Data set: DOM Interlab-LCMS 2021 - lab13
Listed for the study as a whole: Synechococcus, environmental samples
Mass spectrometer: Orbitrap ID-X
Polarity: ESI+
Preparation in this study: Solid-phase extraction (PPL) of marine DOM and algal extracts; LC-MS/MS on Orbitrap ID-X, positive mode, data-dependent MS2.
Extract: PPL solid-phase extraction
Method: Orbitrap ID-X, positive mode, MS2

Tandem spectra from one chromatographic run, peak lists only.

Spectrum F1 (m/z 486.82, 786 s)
81.15;2722,109.21;4074,
113.17;2925,117.17;6547,
121.22;3264,132.20;5454,
142.19;5361,174.25;9999,
275.47;2922,307.53;4311

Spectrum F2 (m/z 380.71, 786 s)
71.16;2583,85.19;1805,
89.15;9999,130.22;902,
133.22;4609,151.25;745,
177.29;1230,195.32;5419,
363.67;9071,364.68;2082

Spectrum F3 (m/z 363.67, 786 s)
71.16;2261,85.19;1759,
89.15;9999,107.18;389,
133.22;3957,151.25;815,
173.54;380,177.29;875,
195.32;3220,363.67;1442

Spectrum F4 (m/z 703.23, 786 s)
87.13;941,89.15;9999,
133.22;8368,134.22;546,
177.29;2683,221.36;577,
459.74;412,503.81;6025,
504.81;2087,703.23;3779

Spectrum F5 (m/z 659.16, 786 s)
87.13;726,89.15;9945,
130.22;801,133.22;9999,
134.22;554,177.29;3286,
221.36;627,459.74;9193,
460.74;2097,659.16;4846

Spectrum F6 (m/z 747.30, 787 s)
87.13;1059,89.15;9999,
133.22;8676,134.22;437,
173.54;1022,177.29;2352,
221.36;560,547.88;6254,
548.88;2196,747.31;5283

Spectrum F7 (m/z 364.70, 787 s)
71.16;2651,85.19;1800,
89.15;9999,90.15;2485,
133.22;3618,151.25;3603,
185.34;2934,195.32;2224,
196.32;1749,364.67;1693

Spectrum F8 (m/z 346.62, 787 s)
95.18;319,173.54;691,
300.57;7524,301.57;1344,
310.56;993,328.59;6791,
329.59;1367,346.58;390,
346.62;9999,346.69;353

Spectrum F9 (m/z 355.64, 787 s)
69.14;2230,81.15;2070,
83.17;2295,95.18;2445,
109.21;2593,305.55;9999,
306.55;2566,323.52;2383,
323.58;3325,355.63;8290

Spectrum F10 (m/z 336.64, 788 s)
71.16;2883,85.19;2093,
89.15;9999,107.18;455,
130.22;998,133.22;3274,
151.25;8471,152.25;379,
319.60;4563,320.61;764

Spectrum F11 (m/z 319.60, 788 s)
71.16;3064,85.19;1803,
89.15;9999,90.15;229,
107.18;426,130.22;231,
133.22;2132,151.25;3935,
279.37;350,319.60;224

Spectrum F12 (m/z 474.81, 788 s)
81.15;3130,95.18;3088,
147.26;3462,203.33;3481,
207.34;4389,277.49;8451,
291.52;4411,309.55;9999,
323.58;5580,375.66;4472

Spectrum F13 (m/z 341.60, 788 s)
67.12;4609,81.15;4746,
95.18;6806,109.21;5165,
121.22;3335,173.54;9999,
275.47;6230,293.50;4343,
307.53;3171,311.51;4443

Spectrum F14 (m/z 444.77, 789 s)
81.15;5082,95.18;6215,
109.21;6669,134.20;7367,
135.25;4460,279.51;4545,
345.58;9618,377.64;9999,
395.67;4846,444.76;9506

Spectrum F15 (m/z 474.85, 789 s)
81.15;4829,95.18;4184,
99.18;3152,109.21;3503,
161.29;2922,277.49;9999,
291.52;4526,309.55;8041,
323.58;5371,375.66;4399

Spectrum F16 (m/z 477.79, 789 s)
81.15;5302,83.17;4355,
95.18;6733,107.19;4995,
109.21;7787,121.22;5405,
173.55;6064,179.28;9999,
431.71;4304,447.75;4433

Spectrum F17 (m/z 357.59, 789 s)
67.12;1593,69.14;1529,
81.15;1481,90.14;9999,
95.18;2474,97.20;1478,
109.21;1559,309.55;1332,
340.62;2934,357.60;4206

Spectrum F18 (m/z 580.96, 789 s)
109.21;3083,173.54;5268,
307.53;2805,379.58;4692,
533.88;2477,536.87;2705,
549.88;9042,550.88;4462,
564.89;9999,565.90;4492

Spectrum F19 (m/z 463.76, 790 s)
89.15;8149,95.18;9164,
107.19;4328,109.21;8588,
121.22;4370,133.22;4555,
149.21;4599,173.54;9999,
191.30;6547,239.39;5727

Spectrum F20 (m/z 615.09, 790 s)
87.13;669,89.15;9999,
130.22;948,133.22;9936,
134.22;532,177.29;3205,
221.36;625,415.67;9579,
416.67;1937,615.09;3830

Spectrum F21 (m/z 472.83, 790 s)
81.15;5576,95.18;5693,
109.21;6640,121.22;5253,
277.49;4138,345.62;4423,
373.64;9340,391.67;9066,
405.70;9999,423.73;7245

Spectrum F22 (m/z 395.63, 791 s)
69.14;5053,81.15;4924,
83.17;4599,89.15;6420,
95.18;6586,195.32;9726,
196.32;4912,245.47;5224,
395.63;7348,395.67;9999

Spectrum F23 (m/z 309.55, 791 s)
67.12;1644,69.14;1787,
81.11;1412,81.15;1872,
93.16;1957,95.14;1867,
107.19;1606,151.26;2690,
161.29;1471,277.49;9999

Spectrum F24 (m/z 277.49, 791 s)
67.12;1598,69.14;1301,
79.13;2004,81.15;2002,
93.16;3498,95.18;1283,
107.19;2055,121.22;1356,
161.29;1316,277.49;9999

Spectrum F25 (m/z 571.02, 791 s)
89.15;8730,130.22;807,
133.22;8070,173.55;486,
177.29;2488,283.46;520,
327.53;512,371.60;9999,
372.60;2240,571.02;2470

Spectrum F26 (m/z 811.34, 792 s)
173.54;1849,237.46;997,
311.57;7577,312.57;2486,
313.58;9999,314.59;3105,
537.81;1333,539.82;1225,
550.03;6679,551.04;5170

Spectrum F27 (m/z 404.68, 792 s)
109.21;6122,113.15;6284,
115.17;7485,127.24;9599,
145.21;9823,149.17;5229,
217.36;4699,323.52;9999,
355.58;9218,404.72;3169

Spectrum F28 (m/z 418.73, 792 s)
97.20;2086,125.22;3540,
149.28;2378,167.31;1680,
189.30;1232,203.33;9999,
217.36;2221,231.39;2341,
245.42;7060,387.66;3962

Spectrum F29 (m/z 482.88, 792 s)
89.15;6860,133.22;4943,
163.24;282,177.29;1592,
195.32;424,239.39;400,
283.46;9999,284.46;1410,
465.84;562,482.88;450

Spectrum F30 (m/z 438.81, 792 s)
71.16;357,85.19;267,
89.15;5712,133.22;4265,
151.25;471,177.29;806,
195.32;472,239.39;9999,
240.39;785,421.77;1064

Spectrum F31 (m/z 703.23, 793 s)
87.13;977,89.15;9999,
130.22;948,133.22;8944,
134.22;513,177.29;3086,
221.36;650,503.81;7211,
504.81;2081,703.24;4902

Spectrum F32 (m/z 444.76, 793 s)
95.18;2773,109.21;3525,
127.24;2968,134.20;6865,
279.51;2561,291.52;2475,
377.64;2993,384.67;3816,
395.67;2531,444.76;9999

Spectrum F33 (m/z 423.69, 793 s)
89.15;3178,109.21;721,
127.24;985,133.22;2546,
239.39;4633,407.74;990,
423.42;2793,423.62;616,
423.69;9999,423.73;1329

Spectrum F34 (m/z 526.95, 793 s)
89.15;6860,130.22;652,
133.22;7006,134.22;472,
177.29;1649,239.39;392,
283.46;423,327.53;9999,
328.53;2156,526.95;1521

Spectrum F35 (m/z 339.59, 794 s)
67.12;1295,81.15;1611,
95.18;2292,109.21;1120,
191.33;1127,247.45;1225,
275.47;2495,307.53;9999,
308.54;1302,339.59;4614

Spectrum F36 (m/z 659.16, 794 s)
87.13;913,89.15;9999,
90.15;1451,133.22;8290,
134.22;1929,177.29;2403,
178.29;757,459.74;3750,
460.74;6342,461.74;1178

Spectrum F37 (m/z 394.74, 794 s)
71.16;574,89.15;4978,
117.17;614,133.22;3051,
151.25;621,177.29;525,
195.32;9999,196.32;626,
377.70;901,394.66;734

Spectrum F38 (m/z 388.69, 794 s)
95.18;1688,111.15;2033,
251.49;2568,279.51;3159,
289.50;2268,307.53;9999,
308.54;2030,325.56;9970,
326.56;2274,339.59;3603

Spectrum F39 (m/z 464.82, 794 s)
89.15;590,125.22;371,
133.22;442,215.34;482,
229.37;9999,230.37;1005,
283.46;345,303.48;1688,
335.54;446,464.77;493

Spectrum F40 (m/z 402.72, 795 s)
81.15;4301,95.18;5527,
109.21;3347,275.51;4606,
293.54;3205,303.53;7109,
307.57;9999,321.56;8295,
339.59;5458,353.62;8329

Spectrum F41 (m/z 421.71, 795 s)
89.15;2214,109.21;893,
113.21;358,127.24;832,
133.22;1651,195.32;473,
239.39;1806,389.65;363,
421.68;483,421.71;9999

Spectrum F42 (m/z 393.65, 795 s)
71.16;272,89.15;4704,
107.18;327,117.17;452,
133.22;2773,151.25;550,
177.29;604,195.32;9999,
377.70;481,393.65;1988

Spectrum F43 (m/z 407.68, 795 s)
69.14;1052,71.16;875,
89.15;1429,129.22;1717,
133.22;940,149.17;4238,
173.54;662,195.32;3142,
263.40;1122,407.68;9999

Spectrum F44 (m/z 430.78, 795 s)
83.17;4123,95.18;7245,
109.21;9999,123.24;6537,
137.27;4062,151.30;4502,
173.54;5092,335.63;5707,
363.65;5864,381.68;6284

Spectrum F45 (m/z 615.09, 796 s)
87.13;580,89.15;9945,
130.22;859,133.22;9999,
134.22;527,177.29;3159,
221.36;604,415.67;9091,
416.67;1987,615.09;4152

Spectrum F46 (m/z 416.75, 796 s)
95.18;4484,109.21;3413,
123.24;3340,134.20;4770,
307.57;4936,317.56;4929,
321.60;9999,335.59;6327,
349.62;3015,367.65;9442

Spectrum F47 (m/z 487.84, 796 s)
95.18;856,155.22;842,
169.25;919,203.33;799,
277.49;1769,279.51;828,
309.55;2147,323.58;1045,
487.79;1001,487.84;9999

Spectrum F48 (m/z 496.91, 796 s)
89.15;6664,109.21;746,
130.22;771,133.22;5986,
177.29;1981,189.31;715,
283.46;9999,284.46;1564,
496.83;922,496.91;808

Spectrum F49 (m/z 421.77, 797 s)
89.15;5439,109.21;525,
127.24;432,133.22;3852,
151.25;485,177.29;620,
195.32;1588,239.39;4682,
421.71;9999,421.74;704

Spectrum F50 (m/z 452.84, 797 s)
89.15;5502,95.18;580,
109.21;619,133.22;4604,
177.29;662,195.32;603,
239.39;9999,240.39;846,
435.80;686,452.76;521

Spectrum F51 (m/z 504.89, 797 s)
95.18;3093,144.21;9804,
176.21;9999,194.30;4460,
203.33;8505,217.41;3628,
235.44;4738,271.50;4545,
285.53;3584,469.82;3379

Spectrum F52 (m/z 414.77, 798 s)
86.15;2110,95.18;594,
109.21;509,118.15;895,
150.26;742,308.60;9999,
309.60;1649,333.57;655,
365.67;429,414.77;936

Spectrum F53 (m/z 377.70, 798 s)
89.15;8764,107.18;640,
130.22;915,133.22;5200,
151.25;1177,173.54;584,
177.29;902,195.32;9999,
196.32;776,377.64;976

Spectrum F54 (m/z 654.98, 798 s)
173.54;1546,337.36;1335,
393.48;1704,525.70;3484,
526.71;950,581.82;9154,
582.82;3078,637.94;9999,
638.94;4250,655.01;723

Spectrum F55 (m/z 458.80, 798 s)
81.15;355,95.18;405,
109.21;500,155.22;521,
194.33;465,308.60;9999,
309.60;1775,359.61;572,
391.67;576,458.84;1023

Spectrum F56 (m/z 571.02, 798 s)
89.15;8544,130.22;914,
133.22;8725,134.22;563,
177.29;2702,283.46;543,
327.53;556,371.60;9999,
372.60;2312,571.02;3054

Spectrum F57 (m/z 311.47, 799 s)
67.12;635,69.14;722,
81.15;933,95.18;861,
109.21;854,135.18;5805,
161.26;9999,177.23;974,
279.51;1160,311.47;8759

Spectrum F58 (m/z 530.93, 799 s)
109.21;1872,203.33;2145,
259.46;1523,277.49;9999,
278.50;2546,291.52;2297,
295.52;1598,309.55;7870,
310.55;2174,530.84;1617

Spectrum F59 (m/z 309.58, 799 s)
69.14;9999,71.16;4016,
81.15;5039,83.17;8476,
95.18;5185,97.20;6367,
109.21;5522,111.23;4055,
123.24;3859,277.49;4497

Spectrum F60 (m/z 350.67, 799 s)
71.16;547,83.17;399,
89.15;6469,117.17;1260,
133.22;1079,151.25;9999,
152.25;589,179.27;391,
291.56;549,319.58;593

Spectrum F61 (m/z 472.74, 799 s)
95.18;546,109.21;524,
144.21;2156,176.21;2539,
191.37;530,222.26;727,
236.29;3857,380.60;801,
440.68;9999,441.68;3205

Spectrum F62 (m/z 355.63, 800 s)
81.15;327,83.17;349,
95.18;402,99.19;352,
100.17;843,117.22;400,
173.54;648,282.56;334,
305.55;1193,355.63;9999

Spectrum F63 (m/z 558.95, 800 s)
81.15;3056,89.15;4731,
95.18;5224,107.19;3108,
109.21;4541,133.22;3767,
277.49;4038,307.53;3444,
309.55;6259,558.90;9999

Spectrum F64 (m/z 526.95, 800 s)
89.15;6757,130.22;614,
133.22;6840,134.22;503,
177.29;1855,327.53;9999,
328.53;2066,509.91;541,
526.84;817,526.95;1711

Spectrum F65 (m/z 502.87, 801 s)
85.19;1221,95.18;1079,
109.21;1357,113.21;1870,
125.22;1693,155.26;2937,
251.45;8490,252.45;1806,
283.51;9999,284.51;2805

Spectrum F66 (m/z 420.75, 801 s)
89.15;824,125.22;705,
133.22;504,203.33;754,
215.34;581,229.37;9999,
230.38;1012,239.39;582,
259.41;3176,291.47;622

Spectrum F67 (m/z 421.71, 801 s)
89.15;2068,109.21;565,
133.22;1516,195.32;716,
229.37;1831,230.38;1864,
239.39;1484,259.41;505,
260.42;845,421.71;9999

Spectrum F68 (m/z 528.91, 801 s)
89.15;9999,133.22;8290,
134.22;3361,277.49;4938,
291.52;3586,309.55;5688,
327.53;3164,328.53;7309,
329.53;8637,528.85;2712

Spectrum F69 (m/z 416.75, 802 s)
81.15;1811,95.18;2264,
109.21;2629,289.54;2169,
307.57;2844,317.56;5620,
321.60;4089,335.59;9999,
336.59;2064,367.65;8398

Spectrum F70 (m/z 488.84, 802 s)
81.15;2104,95.18;2282,
109.21;2116,203.33;1970,
277.49;6435,291.52;2593,
309.55;6240,323.58;3337,
389.69;2527,488.85;9999

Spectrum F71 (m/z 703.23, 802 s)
87.13;942,89.15;9999,
133.22;7821,177.29;3025,
284.58;1911,474.82;876,
503.81;5517,504.81;1896,
686.20;1157,703.24;6215

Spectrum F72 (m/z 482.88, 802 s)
89.15;6406,130.22;680,
133.22;5170,177.29;1662,
195.32;478,239.39;384,
283.46;9999,284.46;1357,
465.84;620,482.88;602

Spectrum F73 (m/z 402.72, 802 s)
95.18;822,109.21;710,
251.49;773,293.54;1534,
303.53;2693,321.56;9999,
322.57;1833,339.59;6171,
340.59;1355,353.62;3562

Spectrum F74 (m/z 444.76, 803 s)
81.15;976,83.17;989,
95.18;893,109.21;1201,
134.20;1638,345.58;1643,
377.64;3098,395.67;945,
413.70;944,444.78;9999

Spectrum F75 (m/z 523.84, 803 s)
383.60;1109,401.63;898,
427.71;1496,437.70;3178,
438.71;1617,455.73;9999,
456.74;4611,473.76;4121,
474.76;2184,523.84;2066

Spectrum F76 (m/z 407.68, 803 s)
69.14;281,71.16;256,
89.15;1484,133.22;1332,
149.17;340,173.54;457,
195.32;3549,391.73;280,
407.68;9999,407.72;472

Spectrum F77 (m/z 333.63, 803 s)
59.11;763,71.16;2189,
85.19;1245,89.15;9999,
130.22;630,133.22;1448,
151.25;8046,165.22;846,
274.43;744,302.51;834

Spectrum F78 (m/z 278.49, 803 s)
151.21;4101,166.25;8935,
167.25;219,173.54;106,
219.27;732,278.49;9999

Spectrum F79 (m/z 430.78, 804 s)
69.14;3735,95.18;4406,
109.21;5815,123.24;3921,
321.60;5912,331.59;5703,
335.63;7070,349.62;5810,
363.65;4223,381.68;9999

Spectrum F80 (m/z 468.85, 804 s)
81.15;1062,89.15;7719,
95.18;799,133.22;5688,
177.29;1781,239.39;811,
283.46;9999,284.46;1256,
451.81;810,468.88;3908

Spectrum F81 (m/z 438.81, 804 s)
89.15;4931,130.22;512,
133.22;4170,134.22;169,
151.25;427,177.29;626,
195.32;396,239.39;9999,
240.39;707,421.77;516

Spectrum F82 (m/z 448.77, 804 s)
81.15;3315,95.18;3530,
109.21;3044,115.15;5151,
217.41;6962,235.44;6894,
253.47;5727,271.50;9999,
285.52;7236,448.75;5331

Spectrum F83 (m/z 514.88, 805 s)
81.15;8139,89.15;5732,
95.18;7353,109.21;9999,
121.22;5795,277.49;8217,
307.53;9545,309.55;8554,
465.78;5903,514.83;6030

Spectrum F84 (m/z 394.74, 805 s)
89.15;4675,107.18;380,
130.22;474,133.22;2993,
134.22;162,151.25;549,
177.29;624,195.32;9999,
196.32;727,377.70;367

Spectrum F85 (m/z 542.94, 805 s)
89.15;6708,109.21;4165,
133.22;6659,173.54;4228,
277.49;9999,291.52;4392,
309.55;8451,327.53;5497,
542.85;5029,542.89;4050

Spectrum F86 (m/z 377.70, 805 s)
71.16;1307,89.15;9999,
90.15;2463,133.22;3942,
134.22;1376,151.25;2167,
195.32;7533,196.32;4082,
338.68;3703,347.60;2907

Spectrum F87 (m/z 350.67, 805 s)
71.16;452,85.19;307,
89.15;6591,90.15;215,
107.18;357,130.22;752,
133.22;1045,151.25;9999,
152.25;646,173.54;316

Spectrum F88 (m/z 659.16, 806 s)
87.13;705,89.15;9999,
133.22;8124,134.22;502,
173.54;1125,177.29;2500,
459.74;6742,460.74;1597,
642.12;908,659.16;5092

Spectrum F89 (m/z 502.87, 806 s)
81.15;4480,125.22;4340,
203.33;6762,217.37;5888,
235.40;9999,249.43;7807,
267.46;9281,277.49;9350,
279.51;4714,309.55;9071

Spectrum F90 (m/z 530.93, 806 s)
95.18;2307,155.26;2859,
187.32;3942,277.49;9999,
278.50;2607,291.52;2766,
295.52;2617,309.55;8202,
310.55;2776,530.88;3078

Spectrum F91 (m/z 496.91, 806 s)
89.15;6869,133.22;5390,
163.24;976,177.29;1560,
283.46;9999,284.46;1612,
401.67;1568,433.72;4079,
465.78;4926,496.82;819

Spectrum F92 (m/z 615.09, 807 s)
89.15;9999,130.22;781,
133.22;8700,177.29;3178,
221.36;796,415.67;8012,
416.67;2081,598.05;1882,
599.05;768,615.09;4670

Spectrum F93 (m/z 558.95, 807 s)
95.18;4333,107.19;4260,
109.21;5112,173.55;3693,
183.28;4318,277.49;7841,
291.52;4108,309.55;9887,
323.58;5073,558.90;9999

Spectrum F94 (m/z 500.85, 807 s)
81.15;8202,95.18;8588,
109.21;9999,121.22;5649,
127.20;5707,251.45;5844,
283.51;6991,419.73;7265,
433.76;6679,451.79;6044

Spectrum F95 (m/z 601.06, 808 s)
89.15;9999,109.21;949,
133.22;9140,173.54;2270,
177.29;2202,277.49;1046,
415.67;7231,416.67;1670,
600.95;959,601.06;2993

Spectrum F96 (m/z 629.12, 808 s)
89.15;9237,133.22;8710,
177.29;2673,309.55;698,
371.60;659,415.67;9999,
416.67;1705,628.94;1241,
629.01;1291,629.12;3945

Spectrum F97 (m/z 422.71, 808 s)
69.14;1531,81.15;1681,
95.18;1994,109.21;1660,
217.41;6884,235.44;9999,
255.48;2001,267.50;5756,
373.61;4480,422.72;2561

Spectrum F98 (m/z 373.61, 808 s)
69.14;2702,81.15;3110,
95.18;3628,109.21;1760,
121.22;1838,133.23;1944,
217.41;5258,235.44;5527,
333.57;9999,373.61;1722

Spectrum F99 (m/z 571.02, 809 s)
89.15;9999,130.22;1114,
133.22;7846,173.54;805,
177.29;2986,371.60;8764,
372.60;1614,553.98;1549,
554.98;1055,571.02;2707

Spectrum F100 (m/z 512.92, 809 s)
89.15;8608,133.22;7416,
173.54;878,177.29;2331,
283.46;1106,327.53;9999,
328.53;2148,495.88;856,
512.81;904,512.92;1428
